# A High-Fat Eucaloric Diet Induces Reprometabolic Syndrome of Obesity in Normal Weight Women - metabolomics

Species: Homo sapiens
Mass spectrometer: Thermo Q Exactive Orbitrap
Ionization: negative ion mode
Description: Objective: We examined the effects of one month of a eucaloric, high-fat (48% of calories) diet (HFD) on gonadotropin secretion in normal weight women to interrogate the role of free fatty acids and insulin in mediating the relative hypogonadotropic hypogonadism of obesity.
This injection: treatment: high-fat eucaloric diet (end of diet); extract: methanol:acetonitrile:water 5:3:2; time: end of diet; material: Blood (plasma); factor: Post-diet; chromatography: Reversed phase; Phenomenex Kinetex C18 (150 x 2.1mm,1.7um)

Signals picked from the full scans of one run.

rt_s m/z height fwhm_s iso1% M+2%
88 600.935 6.9e4 3 - -
88 328.985 6.7e4 4 - -
88 466.975 6.1e4 4 - -
88 586.919 5.5e4 3 - -
88 562.958 5.5e4 4 - -
88 668.923 4.8e4 3 - -
88 466.939 4.2e4 4 - -
88 195.992 3.6e4 15 - -
88 182.012 3.4e4 12 - -
88 548.942 3.4e4 3 - -
88 630.946 3.4e4 3 - -
88 198.931 3.1e4 6 - -
88 504.952 2.9e4 3 - -
88 736.911 2.9e4 3 - -
88 610.880 2.7e4 3 - -
88 572.940 2.6e4 3 - -
88 158.006 2.5e4 4 - -
88 626.911 2.1e4 3 - -
88 462.950 2.1e4 4 - -
88 191.057 2.1e4 12 - -
88 143.991 2.0e4 9 - -
88 624.896 2.0e4 2 - -
88 616.930 2.0e4 3 - -
88 92.032 1.9e4 44 - -
88 331.000 3.6e5 7 8 -
88 464.959 1.0e5 4 - -
88 682.938 4.8e4 4 - -
88 326.975 4.3e4 5 - -
88 764.941 3.7e4 4 - -
88 199.069 2.1e4 8 - -
88 818.912 2.1e4 3 - -
88 614.950 7.8e4 4 - -
88 644.962 4.3e4 6 - -
88 436.965 2.2e4 4 - -
88 640.927 2.1e4 3 - -
89 141.010 1.6e5 3 - -
89 546.963 1.1e5 4 17 -
89 586.956 2.0e4 3 - -
89 726.965 2.0e4 4 - -
89 413.004 1.7e5 8 - -
89 750.925 3.3e4 4 - -
89 914.930 1.9e4 2 - -
90 426.983 4.0e5 12 12 -
90 478.975 1.1e5 6 13 -
90 576.973 1.1e5 6 - -
90 628.966 1.0e5 6 16 -
90 696.954 6.8e4 4 - -
90 740.982 4.5e4 5 - -
90 509.989 4.3e4 11 - -
90 476.965 4.3e4 4 - -
90 141.061 4.1e4 5 - -
90 263.980 3.9e4 14 - -
90 846.944 3.3e4 4 - -
90 562.994 2.7e4 4 - -
90 577.010 2.4e4 5 - -
90 832.929 2.4e4 4 - -
90 495.974 2.2e4 3 - -
90 140.997 2.1e4 3 - -
90 94.040 1.9e4 2 - -
90 560.978 9.6e4 7 - -
90 410.988 9.5e4 10 - -
90 658.978 9.5e4 6 - -
90 710.969 9.1e4 5 - -
90 642.982 7.4e4 7 - -
90 778.957 5.1e4 5 - -
90 822.983 2.7e4 3 - -
90 928.947 2.0e4 3 - -
91 860.960 3.4e4 5 - -
91 558.968 2.3e4 5 - -
91 836.999 5.0e4 5 - -
91 874.975 4.2e4 8 - -
91 525.006 2.4e4 3 - -
91 428.022 2.3e4 5 - -
91 67.986 2.5e4 14 - -
92 185.017 7.3e4 9 - -
92 539.021 4.1e4 7 - -
92 361.000 3.4e4 8 - -
92 918.999 2.6e4 4 - -
92 68.781 2.3e4 4 - -
92 345.016 3.1e5 12 - -
92 495.007 8.1e4 7 - -
92 504.996 4.9e4 9 - -
92 792.973 4.9e4 6 - -
92 408.978 3.1e4 9 - -
92 669.003 2.1e4 2 - -
92 769.011 1.1e5 8 20 -
92 724.985 7.4e4 8 - -
92 806.988 5.2e4 5 - -
92 490.981 4.0e4 11 - -
92 422.994 3.5e4 9 - -
92 572.984 3.1e4 5 - -
92 821.003 2.7e4 7 - -
92 108.005 2.6e4 10 - -
92 970.993 2.0e4 5 - -
93 633.036 4.8e5 7 - -
93 605.005 4.7e5 8 16 -
93 86.023 4.5e5 17 - -
93 263.013 4.3e5 12 - -
93 701.024 3.9e5 7 18 -
93 687.008 3.5e5 7 15 -
93 74.023 3.3e5 4 - -
93 508.986 3.1e5 10 - -
93 127.995 2.5e5 10 - -
93 590.989 2.5e5 8 12 -
93 91.029 2.0e5 2 - -
93 672.993 1.9e5 6 21 -
93 427.019 1.4e5 11 - -
93 783.027 1.3e5 6 20 -
93 113.980 1.0e5 14 - -
93 82.002 9.3e4 10 - -
93 127.004 9.2e4 13 - -
93 225.024 8.8e4 9 - -
93 113.992 8.0e4 9 - -
93 754.998 7.8e4 5 - -
93 574.994 7.6e4 8 - -
93 492.991 7.1e4 10 - -
93 509.022 6.7e4 8 - -
93 851.014 5.7e4 5 - -
93 656.997 5.6e4 7 - -
93 340.990 4.5e4 13 - -
93 223.008 4.3e4 10 - -
93 739.001 4.1e4 6 - -
93 888.990 3.5e4 5 - -
93 211.008 3.4e4 11 - -
93 223.029 2.9e4 5 - -
93 68.781 2.9e4 5 - -
93 942.962 2.8e4 6 - -
93 209.999 2.6e4 11 - -
93 80.024 2.6e4 46 - -
93 137.054 2.5e4 5 - -
93 114.038 2.5e4 48 - -
93 956.977 2.3e4 3 - -
93 67.224 2.3e4 4 - -
93 167.057 2.2e4 4 - -
93 70.338 2.1e4 2 - -
93 879.045 2.0e4 6 - -
93 171.048 1.9e4 4 - -
93 151.062 2.2e4 43 - -
93 797.042 6.6e4 6 - -
93 654.987 2.6e4 7 - -
94 715.039 2.1e5 6 21 -
94 307.028 1.2e5 9 - -
94 865.030 4.6e4 5 - -
94 635.040 2.5e4 4 - -
94 306.019 2.3e4 9 - -
94 70.338 2.1e4 3 - -
94 388.030 3.8e5 8 - -
94 470.033 2.4e5 8 - -
94 813.016 4.7e4 6 - -
94 346.020 3.9e4 11 - -
94 264.016 3.6e4 11 - -
94 895.019 2.2e4 3 - -
94 309.105 2.3e4 6 - -
95 86.023 3.7e5 2 - -
95 141.011 3.0e5 7 - -
95 141.032 6.8e4 2 - -
95 140.998 6.0e4 5 - -
95 124.000 1.1e5 11 - -
95 389.031 9.1e4 8 - -
95 634.039 8.3e4 7 - -
95 140.970 5.9e4 4 - -
95 471.034 5.6e4 7 - -
95 292.003 3.3e4 11 - -
95 726.942 3.2e4 7 - -
95 822.962 2.8e4 5 - -
95 963.006 2.4e4 4 - -
95 126.961 2.2e4 8 - -
95 135.055 2.1e4 5 - -
95 126.985 2.0e4 4 - -
95 634.994 3.8e5 6 15 -
95 141.021 3.0e5 10 - -
95 716.998 2.1e5 7 23 11
95 702.982 1.7e5 7 26 14
95 731.013 1.5e5 6 - -
95 210.007 1.4e5 11 - -
95 606.963 1.3e5 7 - -
95 688.967 1.0e5 6 22 -
95 141.025 6.6e4 9 - -
95 141.034 5.7e4 3 - -
95 881.004 4.9e4 4 - -
95 866.989 4.7e4 5 - -
95 141.063 4.3e4 2 - -
95 740.957 3.3e4 4 - -
95 587.000 2.4e4 9 - -
95 97.026 2.3e4 7 - -
95 116.078 2.2e4 3 - -
96 100.998 3.5e5 1 - -
96 649.010 2.9e5 6 20 12
96 620.979 2.8e5 7 19 -
96 784.985 9.5e4 7 - -
96 472.986 6.0e4 6 - -
96 808.946 3.8e4 3 - -
96 852.973 3.4e4 2 - -
96 904.965 3.0e4 5 - -
96 127.008 2.4e4 9 - -
96 799.000 9.3e4 6 - -
96 293.012 7.1e4 10 - -
96 644.939 3.1e4 8 - -
96 510.980 3.0e4 6 - -
96 896.979 2.8e4 4 - -
96 290.991 2.5e4 9 - -
96 195.038 2.3e4 8 - -
96 732.017 3.1e4 5 - -
96 734.971 2.2e4 3 - -
97 770.971 5.9e4 3 - -
97 487.002 5.4e4 6 - -
97 554.990 4.7e4 6 - -
97 636.994 3.5e4 7 - -
97 785.989 2.6e4 4 - -
97 143.021 3.6e5 2 - -
97 520.970 2.6e4 5 - -
97 719.959 2.5e4 3 - -
97 666.984 2.6e4 2 - -
98 732.972 1.3e5 4 - -
98 746.988 7.3e4 4 - -
98 704.941 6.7e4 5 - -
98 592.948 5.0e4 6 - -
98 658.955 4.2e4 5 - -
98 508.965 4.1e4 5 - -
98 590.968 4.0e4 6 - -
98 456.972 4.4e5 5 12 14
98 538.975 3.9e5 6 16 12
98 418.975 3.3e5 4 14 16
98 486.962 3.0e5 4 13 15
98 500.978 2.5e5 4 15 13
98 568.965 2.5e5 5 17 13
98 582.981 2.0e5 5 16 16
98 524.960 2.0e5 5 15 19
98 554.949 2.0e5 4 18 21
98 442.957 1.9e5 6 - -
98 650.968 1.9e5 5 16 22
98 636.953 1.9e5 4 16 17
98 664.984 1.3e5 4 - -
98 540.934 1.3e5 3 - -
98 718.956 1.1e5 5 - -
98 227.101 1.0e5 7 - -
98 486.007 9.8e4 6 - -
98 442.992 8.0e4 5 - -
98 622.937 7.9e4 4 - -
98 666.943 7.5e4 4 - -
98 584.939 7.5e4 4 - -
98 428.977 6.8e4 5 - -
98 510.944 6.7e4 4 - -
98 800.959 6.6e4 4 - -
98 140.971 6.2e4 3 - -
98 652.926 5.9e4 4 - -
98 734.930 5.1e4 3 - -
98 674.953 4.9e4 5 - -
98 748.946 4.9e4 4 - -
98 598.955 4.7e4 4 - -
98 814.975 4.6e4 4 - -
98 786.944 4.4e4 4 - -
98 239.997 4.3e4 4 - -
98 140.999 4.1e4 3 - -
98 494.949 4.0e4 4 - -
98 680.958 4.0e4 4 - -
98 524.995 3.5e4 5 - -
98 802.917 3.4e4 2 - -
98 830.949 3.4e4 4 - -
98 215.129 3.3e4 5 - -
98 109.985 3.3e4 18 - -
98 506.954 3.3e4 3 - -
98 155.032 3.2e4 9 - -
98 660.913 3.1e4 2 - -
98 562.937 3.1e4 5 - -
98 223.031 3.0e4 2 - -
98 356.964 2.5e4 3 - -
98 816.933 2.5e4 3 - -
98 198.931 2.4e4 10 - -
98 295.089 2.3e4 9 - -
98 607.967 2.3e4 4 - -
98 630.924 2.2e4 2 - -
98 868.947 2.0e4 3 - -
98 438.967 2.0e4 3 - -
99 360.990 1.2e5 6 - -
99 406.956 5.4e4 3 - -
99 576.952 4.9e4 6 - -
99 608.921 3.6e4 3 - -
99 674.928 3.1e4 3 - -
99 742.917 2.8e4 2 - -
99 690.924 2.6e4 3 - -
99 586.938 2.1e4 2 - -
99 426.961 2.3e4 5 - -
99 720.915 4.4e4 2 - -
99 592.926 2.8e4 4 - -
100 404.959 3.9e5 4 11 -
100 336.971 3.6e5 4 9 14
100 360.954 2.4e5 5 - -
100 472.946 2.2e5 4 11 16
100 248.961 1.4e5 4 - -
100 346.974 1.2e5 4 - -
100 278.987 1.2e5 6 - -
100 502.936 1.0e5 3 - -
100 570.924 8.8e4 3 - -
100 428.941 8.3e4 3 - -
100 526.918 6.9e4 3 - -
100 516.951 4.8e4 4 - -
100 240.992 4.1e4 6 - -
100 412.946 4.0e4 3 - -
100 496.907 3.9e4 2 - -
100 398.931 3.4e4 2 - -
100 302.969 3.1e4 3 - -
100 510.923 3.0e4 3 - -
100 480.934 2.7e4 6 - -
100 414.926 2.6e4 2 - -
100 227.129 2.0e4 2 - -
100 224.978 4.3e5 4 8 8
100 322.956 3.9e5 3 9 14
100 390.943 2.9e5 3 9 17
100 278.950 2.6e5 4 - -
100 180.972 2.1e5 5 - -
100 376.928 1.8e5 3 - -
100 122.035 1.5e5 8 - -
100 420.933 1.2e5 3 - -
100 264.971 1.2e5 3 - -
100 458.931 1.2e5 3 - -
100 346.938 1.1e5 3 - -
100 362.948 1.1e5 3 - -
100 213.085 1.0e5 15 - -
100 332.959 9.9e4 3 - -
100 488.920 9.9e4 2 - -
100 434.949 8.2e4 3 - -
100 234.981 7.1e4 6 - -
100 556.908 7.0e4 2 - -
100 444.951 6.6e4 3 - -
100 376.965 6.6e4 6 - -
100 444.915 6.2e4 3 - -
100 430.936 6.0e4 2 - -
100 114.989 5.0e4 6 - -
100 414.962 4.9e4 3 - -
100 112.980 4.1e4 6 - -
100 73.015 4.1e4 51 - -
100 638.911 4.0e4 3 - -
100 542.892 3.9e4 3 - -
100 586.897 3.7e4 2 - -
100 400.946 3.5e4 3 - -
100 624.896 3.5e4 2 - -
100 262.956 3.1e4 3 - -
100 422.931 3.0e4 2 - -
100 112.988 3.0e4 5 - -
100 512.902 3.0e4 1 - -
100 330.943 2.8e4 2 - -
100 199.069 2.8e4 6 - -
100 116.053 2.8e4 8 - -
100 112.988 2.5e4 4 - -
100 594.884 2.4e4 1 - -
100 654.885 2.2e4 2 - -
100 210.962 2.7e5 3 - -
100 308.940 2.5e5 3 - -
100 406.917 1.2e5 3 - -
100 254.968 1.1e5 3 - -
100 196.983 8.4e4 4 - -
100 474.905 6.5e4 2 - -
100 352.946 6.4e4 3 - -
100 318.943 5.9e4 4 - -
100 446.910 4.9e4 3 - -
100 416.920 4.6e4 3 - -
100 460.889 3.9e4 2 - -
100 332.922 3.9e4 4 - -
100 460.926 3.7e4 3 - -
100 408.915 3.6e4 2 - -
100 310.938 3.3e4 3 - -
100 504.895 3.1e4 2 - -
100 346.917 3.1e4 2 - -
100 498.866 3.0e4 2 - -
100 528.876 2.9e4 2 - -
100 430.899 2.9e4 3 - -
100 112.981 2.9e4 4 - -
100 558.866 2.6e4 2 - -
100 518.910 2.3e4 2 - -
100 143.969 2.1e4 3 - -
100 342.948 2.0e4 2 - -
100 552.838 2.0e4 2 - -
100 384.915 1.9e4 2 - -
101 114.979 1.4e5 5 - -
101 240.952 1.1e5 3 - -
101 338.930 1.1e5 3 - -
101 362.912 1.1e5 3 - -
101 348.933 1.1e5 3 - -
101 250.955 1.1e5 4 - -
101 392.902 9.7e4 3 - -
101 280.945 8.7e4 3 - -
101 158.969 7.7e4 4 - -
101 432.894 5.4e4 3 - -
101 378.923 5.3e4 3 - -
101 490.879 3.5e4 2 - -
101 484.850 3.3e4 2 - -
101 400.889 3.3e4 3 - -
101 476.863 2.6e4 2 - -
101 340.928 2.6e4 2 - -
101 422.892 2.4e4 2 - -
101 568.812 2.4e4 2 - -
101 394.898 2.3e4 2 - -
101 358.922 2.3e4 2 - -
101 106.013 1.9e4 3 - -
101 364.907 5.8e4 3 - -
101 380.882 2.5e4 2 - -
102 196.946 1.9e5 4 - -
102 294.924 1.7e5 4 - -
102 264.935 1.4e5 4 - -
